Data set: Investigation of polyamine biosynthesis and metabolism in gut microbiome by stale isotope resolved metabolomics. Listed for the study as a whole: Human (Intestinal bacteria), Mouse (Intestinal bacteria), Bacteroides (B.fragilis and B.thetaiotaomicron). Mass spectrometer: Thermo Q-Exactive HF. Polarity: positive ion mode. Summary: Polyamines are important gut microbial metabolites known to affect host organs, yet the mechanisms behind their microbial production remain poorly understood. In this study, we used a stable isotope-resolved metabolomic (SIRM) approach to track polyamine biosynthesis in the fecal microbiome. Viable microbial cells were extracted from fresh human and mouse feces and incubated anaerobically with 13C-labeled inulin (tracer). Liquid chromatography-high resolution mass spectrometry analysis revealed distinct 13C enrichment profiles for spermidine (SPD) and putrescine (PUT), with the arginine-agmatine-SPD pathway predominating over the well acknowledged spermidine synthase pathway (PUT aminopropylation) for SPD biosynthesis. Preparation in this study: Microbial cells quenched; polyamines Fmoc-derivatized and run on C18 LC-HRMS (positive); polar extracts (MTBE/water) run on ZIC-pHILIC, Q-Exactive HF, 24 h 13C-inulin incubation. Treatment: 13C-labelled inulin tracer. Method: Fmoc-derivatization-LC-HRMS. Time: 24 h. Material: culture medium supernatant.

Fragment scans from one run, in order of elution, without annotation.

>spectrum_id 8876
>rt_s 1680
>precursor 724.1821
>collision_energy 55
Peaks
[108.0740,84%]
[225.0050,88%]
[225.0426,79%]
[368.8900,79%]
[523.1994,100%]

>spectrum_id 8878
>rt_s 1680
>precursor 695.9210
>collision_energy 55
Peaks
[52.2830,73%]
[61.5455,61%]
[61.7573,67%]
[65.1870,66%]
[128.6141,68%]
[158.2982,77%]
[216.2768,100%]
[346.5883,86%]
[451.6613,95%]

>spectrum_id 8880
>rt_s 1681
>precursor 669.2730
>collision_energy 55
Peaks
[157.9235,89%]
[280.8957,96%]
[313.2896,100%]
[584.4516,96%]

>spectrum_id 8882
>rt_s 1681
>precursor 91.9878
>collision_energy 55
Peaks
[55.4550,100%]
[65.1171,95%]

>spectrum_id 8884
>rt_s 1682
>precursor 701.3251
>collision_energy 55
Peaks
[53.0897,66%]
[53.2777,72%]
[65.6298,100%]
[81.5069,77%]
[182.1185,80%]

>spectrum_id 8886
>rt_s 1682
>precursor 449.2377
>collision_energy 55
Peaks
[102.7045,77%]
[229.6605,91%]
[420.2080,87%]
[445.4148,100%]

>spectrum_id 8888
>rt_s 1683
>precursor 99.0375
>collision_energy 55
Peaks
[50.0808,91%]
[61.3582,84%]
[86.4678,100%]

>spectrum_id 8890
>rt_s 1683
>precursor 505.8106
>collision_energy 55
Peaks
[67.9238,69%]
[120.9697,76%]
[131.8429,65%]
[153.9761,72%]
[190.9297,77%]
[261.1988,100%]
[315.1452,87%]
[495.3298,81%]

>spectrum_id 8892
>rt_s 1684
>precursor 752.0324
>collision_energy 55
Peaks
[65.2197,85%]
[124.3544,100%]
[199.7658,85%]
[495.4469,86%]

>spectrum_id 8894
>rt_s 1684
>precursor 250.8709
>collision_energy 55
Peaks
[68.4882,82%]
[98.3113,94%]
[113.5809,100%]
[113.6940,94%]

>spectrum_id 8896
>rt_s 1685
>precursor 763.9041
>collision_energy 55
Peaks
[57.2179,77%]
[63.7989,84%]
[69.1776,100%]
[69.8761,95%]
[93.1663,94%]
[96.2079,89%]
[104.9499,82%]
[126.3818,86%]
[147.2442,79%]

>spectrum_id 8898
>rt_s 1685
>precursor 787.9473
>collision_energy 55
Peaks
[145.0938,81%]
[276.3395,84%]
[392.7441,88%]
[444.8740,100%]
[538.7172,89%]

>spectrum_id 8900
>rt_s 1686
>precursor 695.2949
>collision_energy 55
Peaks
[139.9698,68%]
[148.9718,100%]
[297.1248,75%]
[328.7641,71%]
[586.3746,80%]

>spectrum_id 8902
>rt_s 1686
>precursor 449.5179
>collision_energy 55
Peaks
[53.9872,90%]
[124.9661,96%]
[214.7891,96%]
[251.1359,100%]
[304.1407,99%]

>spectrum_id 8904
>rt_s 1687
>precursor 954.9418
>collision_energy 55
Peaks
[88.2065,76%]
[120.7527,79%]
[208.1977,93%]
[220.4657,88%]
[273.3774,100%]
[326.1149,91%]
[444.0007,83%]

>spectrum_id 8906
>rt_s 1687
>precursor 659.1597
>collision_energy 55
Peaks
[53.0081,79%]
[66.0536,73%]
[147.8974,83%]
[177.9847,83%]
[334.1073,94%]
[397.1042,90%]
[533.4542,100%]
[543.8914,91%]

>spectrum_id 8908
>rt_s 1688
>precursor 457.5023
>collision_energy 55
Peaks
[61.0235,87%]
[70.9662,100%]
[78.9689,96%]
[153.0356,95%]

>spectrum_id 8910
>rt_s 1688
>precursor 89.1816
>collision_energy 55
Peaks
[50.5144,76%]
[57.2189,80%]
[67.2807,86%]
[70.4445,92%]
[71.1490,88%]
[84.7242,100%]

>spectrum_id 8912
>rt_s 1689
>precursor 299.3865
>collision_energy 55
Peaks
[89.5337,91%]
[91.1142,100%]

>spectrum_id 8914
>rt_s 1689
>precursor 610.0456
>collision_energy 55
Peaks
[109.9886,77%]
[198.8664,72%]
[434.2360,83%]
[522.7535,89%]
[533.2365,100%]

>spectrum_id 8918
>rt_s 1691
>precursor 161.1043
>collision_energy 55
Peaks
[51.6091,66%]
[52.6158,83%]
[107.3091,74%]
[146.0072,100%]

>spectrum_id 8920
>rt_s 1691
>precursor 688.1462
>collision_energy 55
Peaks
[71.9117,78%]
[100.1162,100%]
[233.8797,82%]
[402.3366,80%]
[418.0425,83%]
[515.7312,90%]

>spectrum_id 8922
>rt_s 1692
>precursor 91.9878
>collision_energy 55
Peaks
[56.8931,82%]
[64.4133,100%]
[71.9279,93%]
[82.2149,100%]
[91.9853,97%]

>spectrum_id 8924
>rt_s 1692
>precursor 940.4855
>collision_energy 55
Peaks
[109.2120,96%]
[123.9288,81%]
[128.4090,96%]
[146.0538,98%]
[254.5521,100%]

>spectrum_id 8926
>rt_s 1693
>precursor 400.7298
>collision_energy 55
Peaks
[64.4876,65%]
[123.6558,100%]
[163.1430,74%]
[281.1926,79%]

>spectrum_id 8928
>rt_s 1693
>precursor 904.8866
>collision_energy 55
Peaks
[119.0170,89%]
[141.0559,81%]
[162.8275,97%]
[652.8038,100%]

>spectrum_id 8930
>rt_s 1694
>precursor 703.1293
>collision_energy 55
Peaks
[86.0862,83%]
[116.9996,81%]
[118.0890,69%]
[125.1265,88%]
[270.8181,89%]
[360.7101,91%]
[376.0920,89%]
[528.8670,82%]
[550.8336,85%]
[558.2648,100%]

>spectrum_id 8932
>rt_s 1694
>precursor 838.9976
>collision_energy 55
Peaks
[60.7348,74%]
[77.3313,71%]
[82.9689,66%]
[144.2356,80%]
[248.1273,78%]
[321.4804,84%]
[344.5581,100%]
[634.3407,93%]

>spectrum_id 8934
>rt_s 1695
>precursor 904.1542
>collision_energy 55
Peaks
[89.0786,95%]
[142.4820,94%]
[147.5176,85%]
[712.0798,100%]

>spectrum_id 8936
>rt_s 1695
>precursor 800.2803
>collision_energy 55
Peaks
[69.8949,70%]
[225.9161,90%]
[243.2544,90%]
[407.4185,84%]
[408.4135,84%]
[453.2453,86%]
[473.1640,84%]
[594.2966,100%]
[637.2943,92%]

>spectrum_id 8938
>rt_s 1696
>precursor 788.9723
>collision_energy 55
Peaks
[72.3737,96%]
[340.0491,100%]

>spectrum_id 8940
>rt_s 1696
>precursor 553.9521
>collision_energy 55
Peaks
[102.0199,100%]
[277.2621,78%]
[304.0078,89%]
[314.7386,92%]

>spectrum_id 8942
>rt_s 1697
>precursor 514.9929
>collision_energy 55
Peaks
[52.3509,80%]
[57.9262,80%]
[63.6717,89%]
[64.6801,80%]
[65.7417,79%]
[67.3054,93%]
[90.3733,87%]
[106.6143,93%]
[119.5485,93%]
[122.3565,89%]
[185.5296,92%]
[197.7438,92%]
[235.8506,100%]
[245.8934,89%]

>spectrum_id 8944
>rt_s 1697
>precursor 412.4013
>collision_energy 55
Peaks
[65.0803,83%]
[73.9128,91%]
[99.9354,86%]
[112.0252,100%]

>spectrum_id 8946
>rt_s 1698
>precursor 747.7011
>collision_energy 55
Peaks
[62.0611,77%]
[67.0871,76%]
[302.8513,88%]
[430.9257,100%]
[453.5118,96%]
[474.8097,89%]
[529.4355,98%]

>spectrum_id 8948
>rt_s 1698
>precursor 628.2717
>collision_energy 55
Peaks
[87.9228,89%]
[141.0476,81%]
[159.8516,94%]
[248.8070,90%]
[306.0452,90%]
[420.2527,100%]
[436.8126,90%]

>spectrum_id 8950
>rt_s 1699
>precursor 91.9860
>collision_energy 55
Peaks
[56.3587,89%]
[57.4662,93%]
[71.6066,100%]
[73.4276,93%]

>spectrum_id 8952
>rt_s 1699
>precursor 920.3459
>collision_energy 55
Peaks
[147.0336,83%]
[285.2143,75%]
[409.6979,77%]
[705.5516,100%]
[820.8668,91%]

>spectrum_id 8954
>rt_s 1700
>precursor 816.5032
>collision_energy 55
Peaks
[189.9848,90%]
[379.8950,84%]
[406.1696,100%]
[461.1478,90%]
[527.5123,91%]
[545.9785,90%]

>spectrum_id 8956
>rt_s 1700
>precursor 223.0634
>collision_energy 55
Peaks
[51.5968,73%]
[51.9126,77%]
[64.2590,86%]
[66.1361,74%]
[68.5010,93%]
[71.7874,83%]
[78.4559,83%]
[83.8975,89%]
[94.2356,88%]
[115.4453,100%]
[125.2831,96%]
[139.8459,85%]

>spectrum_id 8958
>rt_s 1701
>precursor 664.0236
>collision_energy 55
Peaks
[102.0415,71%]
[255.8011,81%]
[289.1479,75%]
[365.2325,85%]
[420.8478,100%]
[558.6697,83%]
[618.5074,74%]

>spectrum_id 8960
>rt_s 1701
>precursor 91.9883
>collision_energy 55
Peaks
[59.0682,90%]
[66.2240,79%]
[68.1359,85%]
[83.1288,92%]
[83.6668,100%]

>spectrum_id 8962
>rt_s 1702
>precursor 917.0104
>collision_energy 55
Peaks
[91.9854,84%]
[719.9131,91%]
[899.7014,100%]

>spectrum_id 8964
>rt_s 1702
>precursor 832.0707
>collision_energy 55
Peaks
[69.9253,66%]
[203.9548,85%]
[719.5729,86%]
[719.8229,79%]
[804.9199,100%]

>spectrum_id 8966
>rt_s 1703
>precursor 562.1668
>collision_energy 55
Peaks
[57.3347,69%]
[70.7325,77%]
[87.2145,78%]
[95.4506,81%]
[98.5184,80%]
[127.6044,86%]
[129.6215,87%]
[135.8818,100%]
[141.5764,80%]
[143.7694,97%]
[267.1673,88%]

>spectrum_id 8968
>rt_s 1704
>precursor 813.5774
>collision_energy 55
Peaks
[64.9365,76%]
[131.9944,83%]
[244.7552,100%]
[312.7228,86%]
[400.3346,98%]

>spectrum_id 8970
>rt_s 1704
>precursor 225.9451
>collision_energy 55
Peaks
[51.1529,67%]
[58.3365,67%]
[59.3112,67%]
[65.0988,77%]
[75.1882,69%]
[77.6851,73%]
[104.2388,74%]
[131.4503,75%]
[140.2324,100%]
[164.6187,78%]
[184.1430,78%]
[205.5788,88%]
[222.2867,94%]
[222.3088,88%]

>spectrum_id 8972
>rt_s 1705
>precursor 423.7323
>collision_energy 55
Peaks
[53.0862,76%]
[57.9420,63%]
[59.8212,78%]
[61.7035,68%]
[62.6760,65%]
[62.8940,71%]
[82.6815,91%]
[138.0268,85%]
[157.4291,87%]
[278.5496,87%]
[292.5927,100%]

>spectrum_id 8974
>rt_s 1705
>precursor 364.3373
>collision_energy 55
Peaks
[55.6987,68%]
[60.1795,83%]
[79.9562,85%]
[80.1613,87%]
[84.4683,82%]
[112.9105,93%]
[176.3243,100%]
[209.6814,87%]
[349.1186,97%]

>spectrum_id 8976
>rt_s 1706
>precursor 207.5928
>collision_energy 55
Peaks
[50.6185,75%]
[59.1892,77%]
[60.2325,78%]
[63.2245,77%]
[64.2928,79%]
[102.1050,100%]

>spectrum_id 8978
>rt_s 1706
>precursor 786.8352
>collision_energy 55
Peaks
[77.9579,75%]
[101.0952,93%]
[133.9602,93%]
[421.9305,100%]

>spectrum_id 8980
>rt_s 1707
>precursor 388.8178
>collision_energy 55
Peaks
[52.3279,73%]
[52.6606,78%]
[53.2242,93%]
[66.0583,80%]
[92.7874,93%]
[95.2629,99%]
[108.9439,83%]
[147.3273,93%]
[223.3372,100%]
[248.4440,92%]
[271.5827,99%]

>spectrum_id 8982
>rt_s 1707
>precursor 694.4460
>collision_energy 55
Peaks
[56.9873,84%]
[71.1919,75%]
[125.7117,81%]
[267.4539,85%]
[599.9368,89%]
[625.6774,100%]

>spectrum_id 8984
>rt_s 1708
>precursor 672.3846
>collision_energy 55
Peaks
[54.9501,86%]
[58.5549,77%]
[82.1268,85%]
[139.2908,100%]
[193.4418,97%]
[249.3666,96%]
[325.9714,82%]

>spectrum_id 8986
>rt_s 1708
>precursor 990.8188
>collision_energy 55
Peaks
[217.8894,87%]
[267.0536,100%]
[388.0823,89%]
[609.6729,85%]
[639.8648,89%]

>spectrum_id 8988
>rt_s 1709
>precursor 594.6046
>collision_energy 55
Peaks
[69.0792,69%]
[177.9035,73%]
[206.2090,100%]
[302.7191,80%]
[513.4222,88%]

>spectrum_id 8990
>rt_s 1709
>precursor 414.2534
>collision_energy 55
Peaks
[66.4303,84%]
[72.3528,77%]
[90.5898,77%]
[187.2284,98%]
[199.0689,99%]
[225.5370,90%]
[334.3857,100%]

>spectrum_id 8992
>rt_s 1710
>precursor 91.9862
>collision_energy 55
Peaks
[50.3719,92%]
[52.0561,96%]
[57.2443,100%]
[59.3756,95%]
[67.5080,90%]

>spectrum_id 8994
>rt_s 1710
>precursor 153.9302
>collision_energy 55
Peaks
[50.0979,95%]
[64.5766,90%]
[66.9481,87%]
[68.0714,88%]
[74.6005,80%]
[83.1479,100%]
[118.9810,97%]
[128.3093,97%]

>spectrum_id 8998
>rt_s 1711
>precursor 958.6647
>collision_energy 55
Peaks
[70.9618,80%]
[141.0101,92%]
[157.1843,85%]
[506.3136,91%]
[558.0195,90%]
[598.5909,93%]
[743.6412,89%]
[934.6436,100%]

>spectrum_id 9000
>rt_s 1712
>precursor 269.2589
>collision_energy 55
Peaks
[53.0942,78%]
[82.6281,96%]
[83.4935,97%]
[128.2941,100%]
[153.0557,100%]

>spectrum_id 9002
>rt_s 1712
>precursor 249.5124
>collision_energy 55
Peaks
[53.9818,82%]
[80.0218,83%]
[165.0972,94%]
[228.8034,100%]

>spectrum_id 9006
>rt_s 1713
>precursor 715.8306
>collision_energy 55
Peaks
[187.0800,89%]
[333.1681,93%]
[542.5587,87%]
[598.9925,95%]
[622.9515,92%]
[692.2955,100%]

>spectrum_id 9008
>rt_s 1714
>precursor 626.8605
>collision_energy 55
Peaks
[124.0177,83%]
[155.8672,79%]
[222.9357,83%]
[323.0695,100%]

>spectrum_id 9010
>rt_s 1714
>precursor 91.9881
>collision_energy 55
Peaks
[52.5626,89%]
[57.0250,96%]
[65.2751,100%]

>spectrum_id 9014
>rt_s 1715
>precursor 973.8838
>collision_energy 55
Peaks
[89.1130,72%]
[169.9211,83%]
[240.0566,89%]
[399.2827,100%]
[450.1071,87%]

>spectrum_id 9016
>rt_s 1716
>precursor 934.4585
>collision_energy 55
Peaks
[73.0535,79%]
[155.0324,84%]
[163.8174,100%]
[223.7777,85%]
[719.8921,95%]
[850.1127,94%]

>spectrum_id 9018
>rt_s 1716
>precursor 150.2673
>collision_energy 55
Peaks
[59.8278,81%]
[87.6079,100%]
[93.7847,95%]
[100.5082,91%]

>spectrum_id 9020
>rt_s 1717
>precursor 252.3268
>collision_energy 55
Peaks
[66.4235,93%]
[70.5528,90%]
[74.7424,92%]
[78.2186,100%]
[91.6240,92%]
[145.6493,97%]
[216.5735,94%]

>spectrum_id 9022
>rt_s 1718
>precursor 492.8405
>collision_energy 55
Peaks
[51.3366,67%]
[55.0447,83%]
[77.4260,86%]
[104.7821,77%]
[116.4820,86%]
[131.3961,85%]
[132.3936,93%]
[142.1339,98%]
[153.3780,100%]

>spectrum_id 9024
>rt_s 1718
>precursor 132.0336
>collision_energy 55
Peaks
[55.1882,100%]
[56.9795,92%]
[65.8175,96%]
[76.8777,94%]
[100.3553,98%]
[122.3080,98%]

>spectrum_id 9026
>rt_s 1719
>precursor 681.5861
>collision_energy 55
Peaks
[55.8929,84%]
[77.2867,83%]
[93.8051,74%]
[110.9947,80%]
[111.6596,78%]
[170.6366,91%]
[180.4552,98%]
[190.0518,81%]
[386.4924,100%]

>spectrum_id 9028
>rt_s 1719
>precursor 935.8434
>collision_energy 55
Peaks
[66.8857,79%]
[133.0827,93%]
[300.1098,86%]
[311.2049,100%]
[365.6534,91%]
[474.7173,98%]

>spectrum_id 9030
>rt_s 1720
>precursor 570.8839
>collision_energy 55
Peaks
[51.8933,95%]
[52.3065,81%]
[52.6661,82%]
[59.7267,83%]
[67.5623,89%]
[69.4480,100%]
[126.9890,96%]
[162.0163,89%]

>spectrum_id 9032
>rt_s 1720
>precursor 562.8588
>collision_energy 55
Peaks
[59.4883,69%]
[60.3706,76%]
[60.5481,85%]
[66.6606,65%]
[91.9853,86%]
[138.2880,77%]
[162.4179,78%]
[231.3562,80%]
[517.4763,100%]

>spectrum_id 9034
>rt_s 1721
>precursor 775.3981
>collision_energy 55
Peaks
[62.9699,60%]
[104.1977,72%]
[110.5136,69%]
[128.3503,65%]
[154.3006,76%]
[167.0063,87%]
[389.5961,91%]
[628.9768,100%]

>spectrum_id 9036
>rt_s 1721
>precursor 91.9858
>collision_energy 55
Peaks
[53.9809,74%]
[55.6777,87%]
[57.4502,66%]
[78.8580,84%]
[81.9083,86%]
[88.3910,100%]

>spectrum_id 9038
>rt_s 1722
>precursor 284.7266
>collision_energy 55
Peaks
[53.8383,80%]
[54.0904,77%]
[63.4578,79%]
[74.0992,98%]
[173.9384,100%]
[239.2496,90%]

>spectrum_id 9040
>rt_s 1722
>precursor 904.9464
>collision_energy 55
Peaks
[63.9459,83%]
[132.8526,99%]
[253.8879,100%]
[436.1042,95%]

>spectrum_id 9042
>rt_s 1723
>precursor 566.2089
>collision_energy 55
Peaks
[94.1114,87%]
[121.9708,94%]
[194.0761,81%]
[359.0397,82%]
[460.7971,100%]
[535.8954,87%]

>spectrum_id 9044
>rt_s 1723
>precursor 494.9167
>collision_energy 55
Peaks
[52.0848,78%]
[75.6062,81%]
[78.8181,96%]
[90.5915,83%]
[103.3087,100%]
[135.1912,87%]
[195.5057,90%]
[261.0648,91%]
[290.9318,83%]
[486.9387,87%]

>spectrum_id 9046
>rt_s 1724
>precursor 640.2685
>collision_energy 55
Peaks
[83.6847,83%]
[88.5048,90%]
[119.0546,100%]
[191.4751,89%]
[242.6592,88%]

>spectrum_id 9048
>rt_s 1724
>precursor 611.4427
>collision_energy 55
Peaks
[84.0751,81%]
[236.3007,97%]
[245.7831,76%]
[251.7532,91%]
[332.6929,94%]
[354.8659,100%]
[380.1705,80%]
[429.2159,94%]
[462.0186,93%]
[473.0580,93%]

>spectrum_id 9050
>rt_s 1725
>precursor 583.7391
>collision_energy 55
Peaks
[52.2590,76%]
[71.2283,78%]
[82.2908,94%]
[87.8409,86%]
[91.4859,88%]
[140.2453,83%]
[184.4815,83%]
[257.7053,87%]
[404.0330,100%]
[428.3980,96%]

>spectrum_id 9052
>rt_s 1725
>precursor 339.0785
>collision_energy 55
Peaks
[74.9439,88%]
[100.1231,90%]
[183.8274,100%]
[277.7789,91%]

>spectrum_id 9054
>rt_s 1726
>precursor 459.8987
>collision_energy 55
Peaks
[54.2974,69%]
[62.4635,89%]
[82.1916,82%]
[90.4004,84%]
[96.3028,80%]
[130.1671,100%]
[317.2195,100%]

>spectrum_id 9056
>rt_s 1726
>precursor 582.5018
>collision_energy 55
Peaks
[99.0460,77%]
[114.0741,82%]
[127.1438,74%]
[148.8245,75%]
[198.2335,90%]
[313.1226,92%]
[347.8936,100%]

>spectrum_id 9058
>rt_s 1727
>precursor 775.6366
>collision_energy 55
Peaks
[55.7342,68%]
[56.4147,79%]
[61.2486,75%]
[105.5905,82%]
[151.0361,74%]
[243.5426,100%]
[278.8718,82%]

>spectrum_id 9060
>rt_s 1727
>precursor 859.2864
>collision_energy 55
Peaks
[86.6174,82%]
[88.1894,92%]
[141.3208,84%]
[143.5447,87%]
[190.7408,97%]
[219.6071,84%]
[747.1924,100%]

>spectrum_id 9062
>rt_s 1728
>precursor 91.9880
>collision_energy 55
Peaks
[53.1581,93%]
[57.4684,100%]

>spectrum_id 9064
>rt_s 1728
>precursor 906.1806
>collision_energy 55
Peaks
[183.8183,78%]
[325.9709,100%]
[345.2830,83%]
[516.4834,95%]
[523.7520,89%]
